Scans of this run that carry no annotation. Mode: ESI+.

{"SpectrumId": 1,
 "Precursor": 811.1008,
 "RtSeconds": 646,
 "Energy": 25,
 "peaks": [[81.071, 29], [83.086, 25], [85.102, 12], [86.097, 298], [87.101, 18], [95.086, 34], [97.102, 29], [109.102, 21], [111.117, 14], [121.101, 14], [135.117, 15], [146.982, 999], [147.985, 25], [184.074, 202], [265.253, 13], [467.253, 25], [605.550, 123], [606.555, 115], [627.533, 305], [628.537, 274], [751.525, 136], [752.529, 191]]}

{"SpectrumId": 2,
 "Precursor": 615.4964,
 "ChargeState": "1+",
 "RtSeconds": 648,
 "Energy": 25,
 "peaks": [[89.060, 29], [183.972, 22], [200.131, 24], [267.766, 26], [303.230, 24], [335.255, 28], [359.256, 27], [396.900, 30], [451.532, 26], [607.229, 25], [615.494, 999]]}

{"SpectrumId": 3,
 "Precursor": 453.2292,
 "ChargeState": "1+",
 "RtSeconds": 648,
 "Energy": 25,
 "peaks": [[102.128, 999], [266.159, 43], [329.722, 54], [423.825, 58]]}

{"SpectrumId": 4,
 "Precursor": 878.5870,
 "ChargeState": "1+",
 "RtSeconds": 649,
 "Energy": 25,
 "peaks": [[81.959, 11], [86.097, 245], [90.061, 22], [90.067, 54], [146.982, 692], [184.073, 50], [309.222, 10], [351.264, 10], [467.252, 24], [504.348, 13], [605.551, 209], [627.533, 594], [627.616, 11], [627.638, 20], [692.904, 11], [751.525, 485], [810.599, 999]]}

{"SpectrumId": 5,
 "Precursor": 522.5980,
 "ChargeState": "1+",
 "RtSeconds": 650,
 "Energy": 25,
 "peaks": [[522.437, 6], [522.598, 999], [522.761, 7]]}

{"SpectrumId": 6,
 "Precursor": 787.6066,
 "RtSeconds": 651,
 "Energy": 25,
 "peaks": [[86.097, 34], [125.000, 14], [184.074, 999], [185.077, 89]]}

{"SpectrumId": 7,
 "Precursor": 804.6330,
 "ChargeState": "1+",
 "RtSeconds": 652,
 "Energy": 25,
 "peaks": [[184.074, 15], [201.143, 6], [201.163, 14], [413.307, 9], [804.633, 999]]}

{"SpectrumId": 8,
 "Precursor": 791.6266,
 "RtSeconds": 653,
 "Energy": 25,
 "peaks": [[86.097, 50], [87.943, 15], [87.949, 56], [124.938, 14], [125.000, 30], [167.980, 124], [184.074, 999], [185.077, 363], [185.990, 56], [186.078, 269], [187.081, 26], [327.230, 13], [441.240, 52], [442.242, 33], [443.255, 22], [444.260, 11], [506.262, 35], [507.268, 59], [508.279, 13], [509.284, 14], [606.553, 52], [748.488, 45]]}

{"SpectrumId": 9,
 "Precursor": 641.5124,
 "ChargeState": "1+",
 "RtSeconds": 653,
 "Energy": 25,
 "peaks": [[91.087, 23], [123.116, 25], [139.177, 26], [166.847, 28], [298.893, 27], [339.289, 29], [359.255, 31], [641.507, 999]]}

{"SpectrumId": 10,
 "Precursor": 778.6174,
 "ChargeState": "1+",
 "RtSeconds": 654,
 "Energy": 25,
 "peaks": [[184.074, 19], [185.077, 5], [387.291, 6], [778.618, 999]]}

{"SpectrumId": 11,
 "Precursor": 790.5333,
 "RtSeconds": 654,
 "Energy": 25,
 "peaks": [[86.097, 43], [125.000, 24], [167.980, 59], [184.074, 999], [185.077, 230], [185.991, 29], [186.078, 108], [327.228, 12], [329.242, 16], [441.239, 39], [443.253, 19], [463.218, 11], [506.262, 38], [508.279, 15], [605.551, 20], [747.491, 16], [790.529, 465]]}

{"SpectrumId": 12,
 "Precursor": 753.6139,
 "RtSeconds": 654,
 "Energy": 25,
 "peaks": [[86.097, 47], [125.000, 19], [184.074, 999], [753.620, 29]]}

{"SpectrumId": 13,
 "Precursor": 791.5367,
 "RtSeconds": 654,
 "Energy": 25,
 "peaks": [[86.097, 35], [87.943, 15], [87.949, 52], [124.938, 14], [125.000, 17], [167.980, 107], [184.074, 746], [185.077, 246], [185.991, 52], [186.078, 182], [187.082, 22], [329.243, 21], [330.246, 18], [441.238, 49], [442.242, 42], [443.255, 20], [444.256, 18], [506.263, 33], [507.266, 46], [606.559, 36], [748.492, 44], [791.535, 999]]}

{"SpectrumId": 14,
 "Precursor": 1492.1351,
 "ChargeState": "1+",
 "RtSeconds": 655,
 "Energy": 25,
 "peaks": [[81.071, 44], [83.086, 45], [85.102, 14], [95.086, 59], [97.102, 44], [109.102, 37], [111.117, 22], [123.117, 14], [135.117, 19], [184.074, 23], [247.243, 13], [265.253, 40], [266.257, 13], [267.267, 16], [308.295, 16], [605.551, 999], [605.658, 15], [606.554, 871], [998.728, 25], [1199.821, 43], [1200.819, 190], [1201.819, 552]]}

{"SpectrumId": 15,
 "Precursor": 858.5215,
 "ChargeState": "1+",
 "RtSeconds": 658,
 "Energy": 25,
 "peaks": [[147.996, 11], [161.075, 10], [167.980, 65], [181.928, 11], [184.073, 16], [185.991, 25], [329.241, 29], [441.236, 46], [506.260, 39], [508.276, 18], [629.125, 13], [790.534, 999], [790.668, 16]]}

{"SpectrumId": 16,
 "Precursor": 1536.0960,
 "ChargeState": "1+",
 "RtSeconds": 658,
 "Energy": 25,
 "peaks": [[87.837, 57], [130.782, 12], [146.981, 14], [159.368, 11], [164.008, 15], [167.980, 25], [184.074, 99], [185.990, 19], [314.395, 12], [441.238, 22], [506.262, 31], [550.743, 13], [579.861, 21], [579.939, 18], [605.551, 28], [709.505, 12], [725.499, 12], [762.856, 13], [768.569, 21], [790.534, 999], [790.660, 17], [791.533, 26]]}

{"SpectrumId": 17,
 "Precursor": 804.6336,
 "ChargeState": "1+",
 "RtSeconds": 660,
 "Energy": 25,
 "peaks": [[184.074, 56], [185.078, 8], [201.161, 9], [229.866, 6], [605.560, 5], [804.633, 999]]}

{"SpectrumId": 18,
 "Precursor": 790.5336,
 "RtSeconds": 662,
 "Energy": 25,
 "peaks": [[86.097, 40], [87.100, 13], [124.938, 14], [125.000, 18], [167.980, 98], [184.074, 999], [185.077, 232], [185.990, 45], [186.078, 96], [262.253, 88], [264.268, 71], [327.227, 15], [329.243, 26], [441.238, 57], [443.254, 30], [463.220, 11], [506.264, 56], [508.281, 19], [605.552, 52], [687.447, 13], [747.492, 23], [790.531, 769]]}

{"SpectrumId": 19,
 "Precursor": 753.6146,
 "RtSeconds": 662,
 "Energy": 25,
 "peaks": [[86.097, 45], [125.000, 16], [184.074, 999], [753.617, 40]]}

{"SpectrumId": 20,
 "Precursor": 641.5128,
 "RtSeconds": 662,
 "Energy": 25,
 "peaks": [[200.243, 21], [213.756, 23], [284.267, 26], [311.293, 102], [312.298, 84], [313.275, 22], [356.352, 86], [357.355, 129], [384.383, 32], [385.388, 44], [579.587, 38], [641.510, 999]]}

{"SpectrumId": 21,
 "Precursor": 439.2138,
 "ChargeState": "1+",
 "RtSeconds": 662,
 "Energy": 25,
 "peaks": [[88.113, 381], [88.978, 62], [102.128, 999], [121.926, 70]]}

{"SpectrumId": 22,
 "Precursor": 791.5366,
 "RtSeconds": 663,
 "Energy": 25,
 "peaks": [[87.949, 57], [167.979, 101], [184.074, 546], [185.077, 195], [185.991, 47], [186.078, 135], [236.900, 23], [262.253, 47], [263.258, 25], [264.269, 84], [265.272, 42], [269.714, 20], [434.782, 22], [441.241, 48], [442.242, 51], [506.265, 30], [507.262, 26], [509.283, 22], [606.552, 90], [712.504, 25], [748.497, 25], [791.535, 999]]}

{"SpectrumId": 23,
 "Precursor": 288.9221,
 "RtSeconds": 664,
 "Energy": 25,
 "peaks": [[82.686, 33], [90.977, 999], [97.480, 117], [116.561, 31], [137.684, 32], [168.708, 29], [220.935, 431]]}

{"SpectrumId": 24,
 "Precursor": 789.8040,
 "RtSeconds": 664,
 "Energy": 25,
 "peaks": [[86.097, 45], [125.000, 20], [184.074, 999], [185.077, 135], [789.799, 56]]}

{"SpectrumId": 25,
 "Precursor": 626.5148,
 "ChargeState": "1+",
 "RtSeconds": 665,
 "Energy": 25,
 "peaks": [[124.116, 256], [262.254, 999], [328.256, 298], [626.521, 358]]}

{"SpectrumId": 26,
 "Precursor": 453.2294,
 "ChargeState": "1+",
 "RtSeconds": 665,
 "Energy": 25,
 "peaks": [[77.115, 33], [97.483, 79], [102.128, 999], [147.522, 31]]}

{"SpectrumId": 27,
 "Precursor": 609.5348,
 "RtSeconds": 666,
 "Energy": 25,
 "peaks": [[149.941, 12], [168.074, 12], [229.872, 18], [251.744, 13], [299.259, 25], [345.329, 17], [367.310, 18], [467.859, 17], [490.493, 13], [513.304, 13], [609.534, 999]]}

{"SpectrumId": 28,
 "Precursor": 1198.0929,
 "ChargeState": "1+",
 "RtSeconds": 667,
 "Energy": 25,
 "peaks": [[97.951, 13], [133.072, 16], [133.089, 20], [555.961, 13], [573.587, 15], [609.532, 30], [610.540, 999], [610.619, 12], [611.545, 38], [800.823, 18], [994.709, 36]]}

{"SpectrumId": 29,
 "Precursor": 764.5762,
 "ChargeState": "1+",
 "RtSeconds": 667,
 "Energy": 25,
 "peaks": [[102.128, 999], [124.015, 10], [136.979, 10], [164.008, 13], [172.145, 10], [184.074, 136], [185.078, 32], [186.076, 10], [256.243, 12], [262.254, 15], [281.984, 11], [500.394, 14]]}

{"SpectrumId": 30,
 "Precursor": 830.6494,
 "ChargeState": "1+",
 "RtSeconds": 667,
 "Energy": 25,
 "peaks": [[167.062, 9], [184.074, 58], [289.866, 10], [762.542, 28], [830.650, 999]]}

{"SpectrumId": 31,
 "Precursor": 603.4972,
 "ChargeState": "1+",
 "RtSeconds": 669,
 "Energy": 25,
 "peaks": [[94.556, 30], [96.501, 32], [97.482, 96], [109.690, 32], [135.085, 27], [150.297, 30], [603.495, 999]]}

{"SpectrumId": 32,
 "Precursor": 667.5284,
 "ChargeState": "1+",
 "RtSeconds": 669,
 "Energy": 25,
 "peaks": [[99.869, 147], [102.129, 999], [103.132, 237], [105.885, 148], [383.372, 257], [572.754, 209]]}

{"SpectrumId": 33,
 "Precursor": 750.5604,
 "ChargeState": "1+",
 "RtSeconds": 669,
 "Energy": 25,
 "peaks": [[88.113, 999], [182.025, 30], [184.073, 60], [205.119, 26], [268.017, 27], [432.465, 29], [471.051, 24], [547.672, 31], [579.803, 79]]}

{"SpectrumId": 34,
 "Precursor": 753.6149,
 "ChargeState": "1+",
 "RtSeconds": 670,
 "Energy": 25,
 "peaks": [[86.097, 31], [93.875, 10], [184.074, 999], [299.275, 12], [305.937, 11], [745.194, 11], [753.610, 33]]}

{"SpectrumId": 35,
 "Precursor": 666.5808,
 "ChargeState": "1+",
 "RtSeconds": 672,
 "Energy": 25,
 "peaks": [[102.128, 999], [311.295, 385], [372.245, 67], [382.367, 369], [547.393, 69]]}

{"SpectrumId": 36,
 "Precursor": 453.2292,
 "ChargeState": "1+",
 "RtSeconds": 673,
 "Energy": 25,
 "peaks": [[102.128, 999], [110.051, 27], [321.276, 24]]}

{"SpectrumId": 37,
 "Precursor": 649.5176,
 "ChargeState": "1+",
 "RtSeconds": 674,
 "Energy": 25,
 "peaks": [[248.818, 28], [265.271, 37], [649.518, 999]]}

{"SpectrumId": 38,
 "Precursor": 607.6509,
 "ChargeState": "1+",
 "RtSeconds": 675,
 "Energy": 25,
 "peaks": [[86.061, 175], [522.598, 260], [607.651, 999]]}

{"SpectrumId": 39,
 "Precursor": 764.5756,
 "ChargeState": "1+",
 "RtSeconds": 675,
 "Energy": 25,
 "peaks": [[102.128, 999], [169.863, 13], [184.074, 113], [185.077, 32], [187.809, 13], [193.123, 13], [225.922, 13], [271.162, 15], [296.176, 13], [675.704, 16]]}

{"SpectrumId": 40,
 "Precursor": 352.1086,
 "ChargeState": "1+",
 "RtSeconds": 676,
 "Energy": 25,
 "peaks": [[97.480, 47], [102.128, 999], [199.921, 36], [222.715, 40]]}

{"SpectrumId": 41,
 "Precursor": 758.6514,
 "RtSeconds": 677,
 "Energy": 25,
 "peaks": [[80.071, 22], [86.097, 30], [109.101, 24], [184.073, 434], [229.769, 27], [239.835, 23], [266.285, 135], [284.295, 220], [291.849, 23], [299.062, 60], [302.306, 88], [312.327, 113], [359.028, 32], [560.575, 33], [578.588, 999], [596.598, 233], [639.177, 26], [690.252, 27]]}

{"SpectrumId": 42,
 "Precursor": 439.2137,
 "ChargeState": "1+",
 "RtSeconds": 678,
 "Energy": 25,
 "peaks": [[88.113, 359], [102.128, 999], [319.084, 68], [418.475, 50]]}

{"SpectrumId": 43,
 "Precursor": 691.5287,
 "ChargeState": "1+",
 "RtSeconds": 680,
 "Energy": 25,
 "peaks": [[151.141, 12], [170.914, 15], [218.794, 17], [341.307, 27], [351.231, 50], [407.256, 37], [691.526, 999]]}

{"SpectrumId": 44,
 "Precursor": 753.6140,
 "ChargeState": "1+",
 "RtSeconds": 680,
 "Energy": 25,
 "peaks": [[86.097, 37], [124.999, 15], [164.009, 18], [184.074, 999], [228.038, 13], [290.821, 12], [467.261, 13], [750.731, 14], [753.607, 59]]}

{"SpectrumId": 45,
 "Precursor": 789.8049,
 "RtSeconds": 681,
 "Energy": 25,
 "peaks": [[86.097, 37], [87.100, 11], [123.092, 16], [125.000, 13], [184.074, 999], [185.077, 126], [207.161, 16], [565.637, 19], [715.719, 11], [789.799, 175]]}

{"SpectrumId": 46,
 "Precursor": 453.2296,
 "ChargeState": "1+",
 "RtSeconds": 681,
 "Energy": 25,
 "peaks": [[88.100, 21], [90.955, 23], [97.482, 86], [102.128, 999], [193.753, 19]]}

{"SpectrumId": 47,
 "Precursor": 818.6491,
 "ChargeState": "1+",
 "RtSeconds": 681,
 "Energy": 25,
 "peaks": [[86.097, 10], [90.955, 16], [90.961, 60], [92.063, 7], [184.074, 80], [266.129, 7], [372.732, 9], [402.653, 7], [633.581, 30], [818.649, 999]]}

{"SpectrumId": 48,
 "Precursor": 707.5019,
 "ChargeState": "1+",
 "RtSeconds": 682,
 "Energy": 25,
 "peaks": [[143.172, 284], [144.839, 347], [184.074, 999], [230.116, 285], [324.178, 379], [378.695, 331]]}

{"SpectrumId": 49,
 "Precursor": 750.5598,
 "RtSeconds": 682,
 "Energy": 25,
 "peaks": [[86.097, 42], [88.113, 201], [104.108, 12], [125.000, 14], [184.074, 999], [185.077, 277], [186.078, 106]]}

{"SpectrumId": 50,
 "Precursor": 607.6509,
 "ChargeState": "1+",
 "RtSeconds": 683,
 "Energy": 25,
 "peaks": [[86.061, 177], [110.030, 15], [129.884, 15], [383.142, 46], [439.202, 101], [495.267, 257], [495.337, 28], [522.597, 266], [551.329, 75], [607.651, 999]]}

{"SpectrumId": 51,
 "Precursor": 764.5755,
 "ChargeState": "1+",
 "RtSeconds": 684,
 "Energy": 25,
 "peaks": [[75.068, 14], [87.106, 13], [102.128, 999], [184.073, 72], [196.893, 13], [258.996, 14], [639.886, 15], [643.458, 15]]}

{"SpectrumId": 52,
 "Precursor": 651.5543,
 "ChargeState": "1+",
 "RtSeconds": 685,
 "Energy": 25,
 "peaks": [[97.484, 10], [162.877, 6], [162.892, 14], [651.554, 999]]}

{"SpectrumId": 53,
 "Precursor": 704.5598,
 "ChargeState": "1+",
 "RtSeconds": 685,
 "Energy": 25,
 "peaks": [[83.086, 24], [85.102, 25], [95.086, 44], [97.102, 28], [109.044, 15], [109.101, 23], [123.117, 29], [170.204, 18], [184.074, 50], [186.840, 16], [239.236, 28], [257.247, 33], [262.273, 16], [282.280, 18], [294.315, 58], [307.300, 23], [309.041, 17], [313.274, 999], [341.304, 63], [365.301, 16], [392.292, 223], [563.540, 21]]}

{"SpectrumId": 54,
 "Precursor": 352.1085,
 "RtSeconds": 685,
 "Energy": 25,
 "peaks": [[77.112, 38], [91.061, 38], [102.128, 999], [107.848, 32], [231.094, 52], [290.046, 36], [295.804, 34]]}

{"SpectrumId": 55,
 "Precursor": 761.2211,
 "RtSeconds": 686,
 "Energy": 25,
 "peaks": [[91.058, 305], [149.045, 116], [167.056, 381], [184.074, 999], [185.078, 130], [225.043, 153], [239.095, 233], [240.095, 142], [299.062, 634], [300.063, 531], [301.060, 446], [302.060, 213], [356.071, 111], [359.030, 224], [360.029, 245], [361.027, 276], [362.026, 194], [416.038, 120], [417.035, 139], [418.035, 123], [432.090, 107], [620.568, 150]]}

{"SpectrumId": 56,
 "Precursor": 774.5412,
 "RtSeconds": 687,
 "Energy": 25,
 "peaks": [[86.097, 38], [125.000, 16], [184.074, 999], [774.533, 52]]}

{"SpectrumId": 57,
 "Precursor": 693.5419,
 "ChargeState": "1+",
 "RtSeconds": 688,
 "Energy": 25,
 "peaks": [[75.962, 12], [77.056, 22], [77.060, 25], [95.086, 13], [184.074, 15], [313.275, 14], [381.279, 37], [460.208, 15], [611.695, 14], [693.549, 999]]}

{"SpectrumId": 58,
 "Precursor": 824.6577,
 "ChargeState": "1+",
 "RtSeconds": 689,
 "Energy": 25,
 "peaks": [[85.040, 22], [86.097, 103], [95.086, 34], [146.982, 136], [184.073, 999], [359.677, 23], [367.409, 25], [500.309, 26], [619.567, 36], [641.542, 37], [641.608, 43], [683.604, 121], [765.566, 43], [824.663, 936]]}

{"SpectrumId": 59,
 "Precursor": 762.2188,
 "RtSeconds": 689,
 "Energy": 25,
 "peaks": [[91.058, 101], [149.045, 61], [167.056, 166], [184.074, 999], [185.077, 87], [225.043, 71], [239.095, 93], [240.096, 54], [241.093, 70], [299.062, 235], [300.062, 138], [301.060, 318], [302.060, 92], [303.057, 83], [357.068, 73], [359.026, 57], [360.028, 75], [361.028, 157], [363.024, 65], [417.036, 68], [431.084, 53], [621.575, 50]]}

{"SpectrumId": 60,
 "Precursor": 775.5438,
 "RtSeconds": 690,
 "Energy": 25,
 "peaks": [[86.097, 35], [125.000, 17], [167.980, 14], [184.074, 999], [185.077, 129], [775.536, 89]]}

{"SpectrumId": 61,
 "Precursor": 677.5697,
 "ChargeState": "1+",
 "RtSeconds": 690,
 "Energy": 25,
 "peaks": [[81.045, 16], [140.108, 15], [177.078, 13], [303.687, 14], [579.784, 30], [643.910, 15], [677.570, 999]]}

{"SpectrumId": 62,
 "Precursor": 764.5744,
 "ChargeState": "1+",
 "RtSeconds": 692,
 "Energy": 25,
 "peaks": [[102.128, 999], [184.074, 75], [339.308, 17], [495.967, 15], [500.394, 22]]}

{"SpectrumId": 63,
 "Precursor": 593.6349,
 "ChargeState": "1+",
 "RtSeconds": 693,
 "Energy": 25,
 "peaks": [[225.109, 42], [522.598, 118], [548.611, 10], [565.639, 11], [593.632, 999]]}

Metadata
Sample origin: Homo sapiens
MS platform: Thermo Q Exactive Orbitrap
Run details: blank injection
Extract: methanol-chloroform lipid extraction
Method: positive ion mode
Strain: RCC4
Medium: DMEM with 10% fetal bovine serum
Genotype: control shRNA (shNC)
Material: renal cancer cells
Data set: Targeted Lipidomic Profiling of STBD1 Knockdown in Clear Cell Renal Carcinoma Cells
